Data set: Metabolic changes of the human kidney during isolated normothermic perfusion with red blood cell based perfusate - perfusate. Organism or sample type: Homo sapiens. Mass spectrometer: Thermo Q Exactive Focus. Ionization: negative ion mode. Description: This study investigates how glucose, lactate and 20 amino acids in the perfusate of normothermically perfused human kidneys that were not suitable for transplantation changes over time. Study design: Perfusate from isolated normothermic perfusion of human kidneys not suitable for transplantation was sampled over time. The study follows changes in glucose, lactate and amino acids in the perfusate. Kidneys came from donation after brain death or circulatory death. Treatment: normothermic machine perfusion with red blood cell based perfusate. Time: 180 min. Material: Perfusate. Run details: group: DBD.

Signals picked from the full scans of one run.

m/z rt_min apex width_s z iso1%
115.007 20.75 6.4e5 21 - -
158.072 22.50 6.6e5 181 1 9
138.013 22.50 4.5e5 182 - -
200.119 22.51 5.0e5 183 - -
117.928 22.51 3.1e5 241 - -
136.891 22.62 3.3e5 98 - -
116.928 22.71 2.6e6 249 - -
186.103 22.71 1.7e6 190 - -
109.040 22.73 3.5e5 166 - -
212.075 22.76 5.1e6 240 - -
133.077 22.81 3.7e5 151 - -
82.030 22.86 2.5e6 193 1 4
149.108 22.86 3.2e5 102 1 10
115.007 22.87 1.2e6 135 - -
216.853 22.87 4.3e5 95 - -
117.004 22.87 4.3e5 129 - -
134.894 22.88 1.2e6 111 - -
147.092 22.88 8.8e5 161 - -
135.971 22.88 4.3e5 191 - -
149.072 22.88 3.8e5 134 - -
163.087 22.89 4.4e5 135 - -
73.029 22.93 8.5e5 627 - -
213.078 22.95 5.5e5 215 - -
283.264 22.98 1.3e6 120 - -
255.233 22.98 2.7e6 150 1 17
182.093 23.00 7.7e5 111 - -
172.958 23.40 6.0e5 26 - -
121.029 23.54 4.6e5 2 1 9
116.928 23.54 5.2e6 11 - -
134.894 23.54 1.5e6 10 - -
216.853 23.54 1.1e6 11 - -
146.966 23.54 7.5e5 4 - -
117.928 23.54 6.2e5 11 1 6
136.891 23.54 4.0e5 10 - -
185.060 23.54 3.8e5 2 1 12
115.007 23.54 3.6e5 16 1 4
213.055 23.54 3.6e5 2 1 13
161.913 23.55 1.4e6 3 - -
248.973 23.55 9.8e5 3 1 2
349.073 23.55 5.8e5 3 1 9
243.899 24.19 3.7e5 2 - -
248.973 24.19 3.3e5 2 - -
243.899 24.42 3.5e5 2 - -
